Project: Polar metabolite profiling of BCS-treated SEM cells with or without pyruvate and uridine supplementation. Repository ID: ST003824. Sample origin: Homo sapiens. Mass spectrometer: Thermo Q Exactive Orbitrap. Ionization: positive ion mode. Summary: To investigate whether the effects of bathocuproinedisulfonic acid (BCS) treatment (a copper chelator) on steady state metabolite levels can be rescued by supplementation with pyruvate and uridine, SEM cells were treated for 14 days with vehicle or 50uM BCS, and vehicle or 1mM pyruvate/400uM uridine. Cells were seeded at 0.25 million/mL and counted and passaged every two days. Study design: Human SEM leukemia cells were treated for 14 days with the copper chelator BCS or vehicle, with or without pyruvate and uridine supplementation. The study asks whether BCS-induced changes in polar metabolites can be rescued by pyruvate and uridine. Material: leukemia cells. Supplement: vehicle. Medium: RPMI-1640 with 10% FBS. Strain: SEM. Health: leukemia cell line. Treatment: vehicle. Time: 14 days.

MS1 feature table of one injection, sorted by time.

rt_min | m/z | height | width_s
11.58 | 484.275 | 8.2e4 | 15
11.58 | 432.053 | 5.4e4 | 25
11.58 | 618.444 | 4.7e4 | 18
11.58 | 472.045 | 4.4e4 | 20
11.58 | 392.061 | 4.0e4 | 25
11.61 | 537.037 | 6.1e4 | 31
11.63 | 188.175 | 5.1e5 | 40
11.63 | 645.126 | 1.6e5 | 12
11.63 | 146.165 | 7.8e4 | 41
11.63 | 648.130 | 7.0e4 | 12
11.63 | 243.964 | 6.7e4 | 17
11.66 | 203.150 | 4.2e5 | 17
11.66 | 746.093 | 9.4e4 | 12
11.66 | 176.139 | 6.0e4 | 26
11.66 | 823.924 | 4.0e4 | 17
11.68 | 340.078 | 5.5e4 | 8
11.71 | 364.097 | 9.5e4 | 12
11.71 | 193.008 | 7.3e4 | 15
11.74 | 174.997 | 1.6e5 | 14
11.74 | 255.008 | 9.0e4 | 17
11.74 | 238.037 | 8.1e4 | 8
11.74 | 740.005 | 6.9e4 | 14
11.74 | 233.026 | 5.3e4 | 11
11.74 | 487.027 | 5.0e4 | 9
11.74 | 706.648 | 4.2e4 | 35
11.76 | 211.018 | 1.2e5 | 15
11.76 | 347.070 | 9.1e4 | 12
11.76 | 465.031 | 4.6e4 | 8
11.76 | 443.049 | 4.0e4 | 6
11.81 | 195.025 | 1.6e5 | 12
11.81 | 617.816 | 9.5e4 | 41
11.81 | 366.064 | 9.1e4 | 14
11.81 | 706.362 | 7.7e4 | 45
11.81 | 247.055 | 5.3e4 | 14
11.81 | 708.504 | 4.1e4 | 98
11.81 | 344.989 | 4.0e4 | 9
11.84 | 123.040 | 2.8e5 | 130
11.84 | 617.942 | 1.4e5 | 72
11.84 | 616.156 | 9.0e4 | 14
11.84 | 236.051 | 5.1e4 | 11
11.84 | 82.013 | 4.9e4 | 71
11.84 | 374.972 | 3.8e4 | 14
11.86 | 613.153 | 2.3e5 | 15
11.86 | 590.087 | 7.8e4 | 11
11.89 | 164.103 | 1.4e5 | 18
11.89 | 277.102 | 1.3e5 | 12
11.89 | 248.076 | 8.6e4 | 12
11.89 | 205.154 | 4.7e4 | 12
11.89 | 134.966 | 4.0e4 | 14
11.92 | 322.075 | 2.7e5 | 12
11.92 | 619.160 | 1.6e5 | 12
11.92 | 433.037 | 1.5e5 | 14
11.92 | 454.095 | 1.3e5 | 11
11.92 | 278.086 | 4.8e4 | 17
11.94 | 410.071 | 2.5e5 | 18
11.94 | 427.085 | 1.6e5 | 15
11.94 | 409.075 | 7.4e4 | 15
11.94 | 618.318 | 7.4e4 | 26
11.94 | 455.019 | 5.7e4 | 12
11.94 | 432.040 | 3.9e4 | 11
11.94 | 415.026 | 3.8e4 | 14
11.99 | 263.086 | 2.8e5 | 12
11.99 | 142.938 | 1.5e5 | 11
11.99 | 245.076 | 1.2e5 | 12
11.99 | 618.192 | 1.1e5 | 41
11.99 | 175.180 | 8.9e4 | 46
11.99 | 164.920 | 6.0e4 | 11
11.99 | 830.419 | 5.1e4 | 47
12.02 | 249.071 | 1.6e5 | 11
12.02 | 618.067 | 1.6e5 | 48
12.02 | 215.080 | 7.3e4 | 9
12.02 | 621.438 | 6.5e4 | 11
12.02 | 262.887 | 5.6e4 | 9
12.02 | 172.096 | 5.2e4 | 466
12.02 | 296.044 | 4.5e4 | 51
12.02 | 830.586 | 4.3e4 | 15
12.04 | 365.080 | 5.6e4 | 11
12.04 | 568.091 | 5.6e4 | 18
12.07 | 364.097 | 1.7e5 | 12
12.07 | 621.312 | 9.8e4 | 9
12.07 | 412.106 | 9.0e4 | 11
12.07 | 528.939 | 7.9e4 | 15
12.07 | 524.954 | 7.8e4 | 15
12.07 | 528.925 | 6.9e4 | 18
12.07 | 990.908 | 4.9e4 | 9
12.09 | 547.971 | 3.7e5 | 17
12.09 | 444.029 | 2.7e5 | 17
12.09 | 97.028 | 5.1e4 | 15
12.09 | 97.026 | 4.4e4 | 14
12.09 | 340.061 | 4.2e4 | 11
12.12 | 384.075 | 4.3e5 | 14
12.12 | 389.030 | 2.9e5 | 14
12.12 | 523.970 | 1.6e5 | 17
12.12 | 506.958 | 1.6e5 | 31
12.12 | 709.641 | 9.4e4 | 46
12.12 | 405.005 | 9.4e4 | 14
12.12 | 617.691 | 5.8e4 | 31
12.12 | 563.945 | 4.7e4 | 14
12.12 | 466.011 | 4.7e4 | 21
12.12 | 522.930 | 4.4e4 | 9
